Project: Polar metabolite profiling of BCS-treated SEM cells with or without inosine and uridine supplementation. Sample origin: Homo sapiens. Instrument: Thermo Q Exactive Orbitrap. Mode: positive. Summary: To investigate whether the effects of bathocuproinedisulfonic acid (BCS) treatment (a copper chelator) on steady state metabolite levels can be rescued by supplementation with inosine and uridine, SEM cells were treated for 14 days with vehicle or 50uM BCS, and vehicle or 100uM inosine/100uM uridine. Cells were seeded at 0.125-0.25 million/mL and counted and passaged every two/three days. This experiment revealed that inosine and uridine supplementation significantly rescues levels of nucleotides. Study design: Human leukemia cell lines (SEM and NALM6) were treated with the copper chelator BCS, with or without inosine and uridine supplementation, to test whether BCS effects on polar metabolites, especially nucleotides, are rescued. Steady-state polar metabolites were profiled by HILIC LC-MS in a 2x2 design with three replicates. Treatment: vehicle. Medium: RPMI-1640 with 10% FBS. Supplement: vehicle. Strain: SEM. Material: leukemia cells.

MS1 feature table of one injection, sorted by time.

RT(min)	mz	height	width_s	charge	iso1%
1.94	940.098	6.1e5	10	-	-
1.94	756.497	5.8e5	20	-	-
1.94	647.084	5.8e5	17	-	-
1.94	568.710	5.5e5	9	-	-
1.94	847.078	5.4e5	14	-	-
1.94	661.759	5.3e5	15	-	-
1.94	827.551	5.0e5	13	-	-
1.94	771.569	4.7e5	8	-	-
1.94	905.120	4.2e5	10	-	-
1.94	592.396	3.8e5	9	-	-
1.94	817.067	3.4e5	10	-	-
1.96	917.583	8.4e5	17	-	-
1.96	843.545	8.2e5	25	2	121
1.96	815.515	8.1e5	21	2	81
1.96	888.569	7.1e5	18	-	-
1.96	605.550	7.0e5	26	-	-
1.96	778.571	6.0e5	17	-	-
1.96	845.523	5.3e5	14	2	91
1.96	725.483	5.0e5	13	-	-
1.96	662.427	4.1e5	10	-	-
1.98	587.387	8.7e5	30	-	-
1.98	720.969	8.0e5	24	-	-
1.98	625.394	7.9e5	26	2	72
1.98	583.386	6.3e5	14	-	-
1.98	767.574	6.1e5	11	-	-
1.98	639.410	5.7e5	26	-	-
1.98	761.514	5.7e5	20	-	-
1.98	603.534	4.3e5	14	-	-
1.98	678.504	4.2e5	6	-	-
2.00	818.509	8.3e5	24	-	-
2.00	774.483	8.0e5	28	-	-
2.00	87.511	7.7e5	30	-	-
2.00	645.428	7.4e5	28	-	-
2.00	426.305	7.4e5	26	-	-
2.00	618.401	6.6e5	13	-	-
2.00	840.642	6.3e5	18	-	-
2.00	629.549	5.6e5	21	-	-
2.00	568.375	5.3e5	13	-	-
2.00	598.062	5.2e5	16	-	-
2.00	731.605	5.0e5	10	-	-
2.00	769.509	4.6e5	15	-	-
2.02	838.554	8.2e5	21	-	-
2.02	837.525	7.5e5	8	2	66
2.02	796.582	7.4e5	33	1	69
2.02	840.570	6.3e5	23	-	-
2.02	799.637	5.9e5	5	-	-
2.02	395.292	5.8e5	23	-	-
2.02	771.606	5.8e5	17	-	-
2.02	125.000	5.7e5	24	-	-
2.02	705.525	5.4e5	21	-	-
2.02	81.505	4.5e5	11	-	-
2.02	795.568	4.3e5	14	-	-
2.03	530.288	8.7e5	23	-	-
2.03	836.544	8.6e5	26	-	-
2.03	689.955	8.3e5	32	2	73
2.03	824.014	7.6e5	8	-	-
2.03	839.631	6.9e5	31	-	-
2.03	78.174	6.5e5	28	-	-
2.03	661.925	6.2e5	20	-	-
2.03	438.971	5.7e5	16	-	-
2.03	798.597	5.6e5	24	-	-
2.03	862.536	5.0e5	9	-	-
2.03	699.470	4.5e5	19	-	-
2.03	692.436	4.5e5	14	-	-
2.03	535.013	4.4e5	13	-	-
2.05	734.487	7.5e5	28	-	-
2.05	918.085	7.4e5	23	-	-
2.05	675.541	7.0e5	30	-	-
2.05	920.611	6.1e5	16	-	-
2.05	90.066	6.1e5	24	-	-
2.05	747.498	5.9e5	16	-	-
2.05	470.332	5.6e5	25	-	-
2.05	780.588	5.4e5	16	-	-
2.05	783.977	5.0e5	9	-	-
2.05	87.735	5.0e5	22	-	-
2.05	555.019	4.7e5	17	3	116
2.07	820.620	8.5e5	32	-	-
2.07	849.013	7.9e5	25	-	-
2.07	828.515	7.6e5	23	-	-
2.07	816.643	7.5e5	32	-	-
2.07	692.556	6.8e5	33	-	-
2.07	822.634	6.2e5	24	-	-
2.07	614.445	6.1e5	24	-	-
2.07	781.554	5.9e5	22	-	-
2.07	77.157	4.8e5	18	-	-
2.07	776.552	4.5e5	15	-	-
2.09	583.051	8.0e5	21	-	-
2.09	531.325	7.9e5	22	-	-
2.09	802.509	7.6e5	17	-	-
2.09	791.621	6.5e5	31	-	-
2.09	368.263	5.3e5	14	-	-
2.11	468.818	8.4e5	26	-	-
2.11	730.458	7.9e5	23	-	-
2.11	870.521	7.6e5	23	-	-
2.11	809.021	7.5e5	22	-	-
2.11	863.628	7.3e5	32	-	-
2.11	872.992	6.4e5	32	-	-
2.11	269.211	6.0e5	13	-	-
2.11	115.075	5.7e5	33	-	-
2.11	448.987	5.6e5	19	-	-
2.11	702.563	5.5e5	15	-	-
2.11	84.507	5.2e5	34	-	-
2.13	272.222	8.2e5	23	-	-
2.13	578.382	7.8e5	19	-	-
2.13	209.154	6.4e5	31	-	-
2.13	517.330	5.9e5	10	-	-
2.13	630.387	5.8e5	16	-	-
2.13	878.605	5.7e5	23	-	-
2.13	538.520	5.3e5	24	-	-
2.13	719.539	4.9e5	15	-	-
2.13	650.438	4.8e5	17	-	-
2.15	661.423	8.8e5	26	-	-
2.15	814.685	6.9e5	28	-	-
2.15	654.439	6.5e5	10	-	-
2.15	74.711	5.2e5	17	-	-
2.17	556.369	8.5e5	30	-	-
2.17	956.561	6.8e5	23	-	-
2.17	163.148	6.3e5	20	-	-
2.17	514.359	5.5e5	17	-	-
2.19	254.211	7.1e5	23	-	-
2.21	794.564	8.0e5	34	-	-
2.21	309.126	7.5e5	14	-	-
2.21	705.950	7.0e5	31	-	-
2.21	412.745	5.5e5	15	-	-
2.21	227.164	5.3e5	22	-	-
2.21	72.265	5.3e5	21	-	-
2.21	326.253	5.0e5	17	-	-
2.21	822.539	4.1e5	9	-	-
2.23	225.196	7.6e5	20	-	-
2.23	393.159	7.3e5	17	-	-
2.23	450.321	7.0e5	11	-	-
2.23	269.174	4.5e5	14	-	-
2.24	586.697	8.7e5	25	-	-
2.24	315.122	7.2e5	22	-	-
2.26	370.279	8.5e5	21	-	-
2.26	827.501	7.0e5	8	-	-
2.26	239.128	6.8e5	21	-	-
2.26	454.283	6.6e5	24	-	-
2.26	166.159	6.2e5	14	-	-
2.26	205.086	6.2e5	51	-	-
2.26	337.101	4.7e5	8	-	-
2.26	194.154	4.4e5	6	-	-
2.28	445.288	7.4e5	19	-	-
2.28	371.326	6.1e5	17	-	-
2.28	193.159	6.1e5	26	-	-
2.28	192.138	5.3e5	21	-	-
2.28	175.148	4.4e5	17	-	-
2.30	72.041	6.9e5	18	-	-
2.30	446.259	6.6e5	5	-	-
2.30	211.169	6.3e5	28	-	-
2.30	152.143	5.6e5	5	-	-
2.30	200.164	5.5e5	24	-	-
2.30	367.268	5.5e5	24	-	-
2.30	369.221	4.9e5	17	-	-
2.30	181.159	4.8e5	17	-	-
2.30	680.478	4.5e5	63	-	-
2.30	331.002	4.4e5	11	-	-
2.30	215.128	3.9e5	17	-	-
2.32	184.170	8.8e5	21	-	-
2.32	411.222	8.5e5	6	-	-
2.32	219.057	8.3e5	8	-	-
2.32	400.243	8.0e5	9	-	-
2.32	76.933	6.9e5	16	-	-
2.32	170.154	6.5e5	11	-	-
2.32	455.248	6.1e5	8	-	-
2.32	265.164	4.8e5	12	-	-
2.32	135.117	4.1e5	16	-	-
2.34	237.169	8.8e5	17	-	-
2.34	358.206	8.7e5	14	-	-
2.34	333.206	8.5e5	20	-	-
2.34	327.201	7.3e5	14	-	-
2.34	163.133	7.2e5	16	-	-
2.34	201.160	7.0e5	20	-	-
2.34	281.195	6.1e5	16	-	-
2.34	563.847	5.1e5	13	-	-
2.34	245.138	5.1e5	15	-	-
2.34	460.203	5.1e5	15	-	-
2.34	123.080	4.8e5	28	-	-
2.36	211.096	7.9e5	17	-	-
2.36	384.222	7.8e5	14	-	-
2.36	367.196	6.6e5	16	-	-
2.36	453.042	4.8e5	14	-	-
2.36	117.091	3.9e5	16	-	-
2.38	255.185	7.5e5	23	-	-
2.38	118.065	5.0e5	31	-	-
2.38	227.127	3.4e5	21	-	-
2.40	357.087	7.1e5	25	-	-
2.40	179.143	3.6e5	16	-	-
2.40	244.154	3.5e5	21	-	-
2.42	206.075	6.9e5	17	-	-
2.42	202.144	5.2e5	17	-	-
2.42	195.076	3.3e5	13	-	-
2.42	217.107	3.2e5	14	-	-
2.44	180.102	4.0e5	21	-	-
2.46	287.232	8.4e5	20	-	-
2.46	224.164	5.0e5	18	-	-
2.46	179.128	3.3e5	16	-	-
2.46	186.112	3.3e5	25	-	-
2.46	204.123	3.2e5	33	-	-
2.46	243.177	2.8e5	7	-	-
2.47	238.082	8.2e5	17	-	-
2.47	358.367	8.0e5	48	-	-
2.47	314.180	7.7e5	20	-	-
2.47	156.138	5.8e5	18	-	-
2.47	192.059	4.5e5	13	-	-
2.47	187.096	3.7e5	20	-	-
2.47	323.169	2.8e5	15	-	-
2.47	158.118	2.6e5	22	-	-
2.49	194.081	7.5e5	14	-	-
2.49	172.133	6.0e5	27	-	-
2.49	169.086	5.9e5	22	-	-
2.49	297.154	2.9e5	14	-	-
2.49	141.091	2.8e5	16	-	-
2.49	310.248	2.6e5	13	-	-
2.49	247.088	2.3e5	42	-	-
2.51	151.075	2.5e5	9	-	-
2.51	276.144	2.5e5	24	-	-
2.53	133.086	7.9e5	25	-	-
2.53	84.508	7.6e5	46	-	-
2.53	151.087	6.6e5	18	-	-
2.53	196.097	4.7e5	18	-	-
2.53	135.101	3.4e5	25	-	-
2.55	177.112	5.3e5	20	-	-
2.55	128.107	3.8e5	37	-	-
2.55	199.096	2.2e5	19	-	-
2.57	212.149	8.5e5	17	-	-
2.57	270.154	5.0e5	20	-	-
2.57	330.336	4.8e5	25	-	-
2.57	135.080	3.6e5	36	-	-
2.57	144.065	3.4e5	24	-	-
2.57	125.096	3.4e5	23	-	-
2.59	121.076	5.0e5	14	-	-
2.59	153.091	5.0e5	24	-	-
2.59	270.102	4.8e5	44	-	-
2.59	285.094	4.6e5	78	-	-
2.59	354.336	3.2e5	58	-	-
2.59	227.175	3.1e5	17	-	-
2.59	152.107	2.9e5	20	-	-
2.59	158.154	2.7e5	39	-	-
2.59	171.102	2.6e5	21	-	-
2.59	166.086	2.2e5	20	-	-
2.59	200.128	2.1e5	15	-	-
2.59	142.086	2.1e5	27	-	-
2.59	137.071	2.1e5	43	-	-
2.61	253.128	7.9e5	21	-	-
2.61	124.112	5.7e5	20	-	-
2.61	174.112	3.8e5	37	-	-
2.61	190.107	2.8e5	30	-	-
2.61	155.070	1.9e5	16	-	-
2.61	776.551	1.7e5	6	-	-
2.61	254.159	1.5e5	7	-	-
2.63	612.555	2.2e5	27	-	-
2.65	149.071	6.5e5	19	-	-
2.65	152.071	2.3e5	22	-	-
2.65	235.117	2.1e5	20	-	-
2.65	164.143	1.6e5	16	-	-
2.67	190.050	2.5e5	40	-	-
2.67	742.490	1.8e5	6	-	-
2.67	371.315	1.7e5	23	-	-
2.67	241.153	1.6e5	9	-	-
2.67	137.060	1.5e5	12	-	-
2.69	181.026	3.5e5	10	-	-
2.69	102.091	2.4e5	47	-	-
2.71	276.195	5.9e5	61	-	-
2.71	863.627	2.0e5	18	-	-
2.71	125.000	1.8e5	32	-	-
2.72	89.060	6.1e5	31	-	-
2.72	206.139	5.3e5	18	-	-
2.72	138.091	4.0e5	17	-	-
2.72	640.586	1.9e5	25	-	-
2.72	719.540	1.8e5	28	-	-
2.74	130.086	5.7e5	16	-	-
2.74	172.097	3.3e5	23	-	-
2.74	136.112	3.1e5	42	-	-
2.74	296.098	2.8e5	18	-	-
2.74	548.504	2.8e5	43	-	-
2.74	150.128	2.5e5	38	-	-
2.74	544.357	1.9e5	18	-	-
2.74	228.048	1.4e5	8	-	-
2.76	100.076	3.6e5	17	-	-
2.76	730.572	1.7e5	30	-	-
2.76	90.066	1.5e5	42	-	-
2.78	403.305	3.8e5	70	-	-
2.78	104.070	3.0e5	45	-	-
2.78	814.686	1.8e5	17	-	-
2.78	771.568	1.7e5	36	-	-
2.78	214.107	1.3e5	9	-	-
2.80	110.024	3.0e5	16	-	-
2.80	298.096	2.9e5	17	-	-
2.80	208.154	2.4e5	21	-	-
2.80	822.634	1.9e5	22	-	-
2.80	159.113	1.9e5	15	-	-
2.80	300.289	1.9e5	15	-	-
2.80	175.096	1.7e5	12	-	-
2.80	158.096	1.5e5	8	-	-
2.82	461.358	6.1e5	44	-	-
2.82	203.175	5.0e5	24	-	-
2.82	588.717	2.6e5	8	-	-
2.82	147.092	2.5e5	31	-	-
2.82	420.319	2.0e5	24	-	-
2.82	771.606	1.9e5	43	-	-
2.82	720.551	1.9e5	45	-	-
2.82	692.556	1.6e5	45	-	-
2.82	78.174	1.6e5	25	-	-
2.82	87.735	1.4e5	39	-	-
2.84	234.133	2.1e5	37	-	-
2.84	178.159	1.8e5	20	-	-
2.84	340.348	1.5e5	8	-	-
2.86	206.066	4.6e5	14	-	-
2.86	87.399	4.2e5	14	-	-
2.86	778.571	2.4e5	54	-	-
2.86	314.146	1.5e5	22	-	-
2.86	708.543	1.4e5	8	-	-
2.88	874.928	6.0e5	17	-	-
2.88	256.092	4.7e5	15	-	-
2.88	139.075	2.2e5	32	-	-
2.88	395.399	2.1e5	33	-	-
2.88	191.143	1.9e5	9	-	-
2.88	86.060	1.7e5	24	-	-
2.88	84.284	1.5e5	32	-	-
2.90	155.081	6.6e5	13	-	-
2.90	294.054	5.6e5	32	-	-
2.90	127.050	2.4e5	10	-	-
2.90	126.055	2.3e5	21	-	-
2.90	325.102	1.8e5	16	-	-
2.90	876.926	1.8e5	15	-	-
2.90	798.597	1.7e5	18	-	-
2.90	502.243	1.6e5	37	-	-
2.90	412.389	1.6e5	14	-	-
2.92	156.102	5.1e5	28	-	-
2.92	793.555	1.5e5	14	-	-
2.94	444.379	4.0e5	46	-	-
2.94	89.071	2.7e5	13	-	-
2.94	124.039	2.7e5	15	-	-
2.94	731.605	1.8e5	24	-	-
2.94	721.592	1.8e5	8	-	-
2.94	480.949	1.5e5	31	-	-
2.96	478.952	6.4e5	35	-	-
2.96	482.905	4.9e5	18	-	-
2.96	422.977	2.5e5	28	-	-
2.96	446.228	2.4e5	22	-	-
2.96	705.525	1.7e5	18	-	-
2.96	523.956	1.6e5	17	-	-
2.96	136.062	1.2e5	13	-	-
2.97	875.917	3.8e5	16	-	-
2.97	444.331	2.1e5	66	-	-
2.97	462.361	2.1e5	20	-	-
2.97	167.093	1.9e5	14	-	-
2.99	479.945	7.5e5	31	-	-
2.99	209.102	5.9e5	28	-	-
2.99	313.102	3.5e5	18	-	-
2.99	721.505	2.3e5	37	-	-
2.99	736.574	1.8e5	28	-	-
2.99	675.541	1.6e5	5	-	-
2.99	776.555	1.3e5	20	-	-
3.01	428.951	4.1e5	35	-	-
3.01	412.936	3.6e5	35	-	-
3.01	532.384	3.2e5	98	-	-
3.01	121.040	2.9e5	31	-	-
3.01	457.303	2.8e5	39	-	-
3.01	188.092	2.7e5	16	-	-
3.01	214.071	2.0e5	47	-	-
3.01	722.508	1.8e5	52	-	-
3.01	195.076	1.8e5	44	-	-
3.01	445.035	1.2e5	9	-	-
3.01	350.326	1.2e5	12	-	-
3.03	171.113	8.0e5	84	-	-
3.03	664.458	4.2e5	83	-	-
3.03	311.073	2.5e5	16	-	-
3.03	123.092	1.6e5	40	-	-
3.03	856.582	1.2e5	9	-	-
3.05	411.944	4.0e5	40	-	-
3.05	71.939	3.6e5	37	-	-
3.05	309.126	3.6e5	39	-	-
3.05	487.005	3.5e5	21	-	-
3.05	192.087	2.1e5	16	-	-
3.05	216.134	1.6e5	13	-	-
3.05	852.043	1.5e5	12	-	-
3.05	304.299	1.3e5	16	-	-
3.07	102.055	5.4e5	13	-	-
3.07	203.091	2.7e5	30	-	-
3.07	449.980	2.3e5	55	-	-
3.07	394.352	1.9e5	74	-	-
3.07	148.097	1.6e5	13	-	-
3.07	147.080	1.2e5	61	-	-
3.07	322.294	1.2e5	51	-	-
3.09	139.050	3.8e5	33	-	-
3.09	445.727	3.7e5	41	-	-
3.09	377.165	2.7e5	78	-	-
3.09	438.378	2.4e5	75	-	-
3.09	450.973	1.4e5	12	-	-
3.11	298.186	1.4e5	14	-	-
3.13	445.952	8.7e5	47	-	-
3.13	98.071	4.0e5	7	-	-
3.13	71.939	3.9e5	14	-	-
3.13	315.087	2.8e5	23	-	-
3.13	72.050	1.7e5	20	-	-
3.13	125.090	1.5e5	28	-	-
3.13	260.185	1.3e5	28	-	-
3.13	377.262	1.2e5	5	-	-
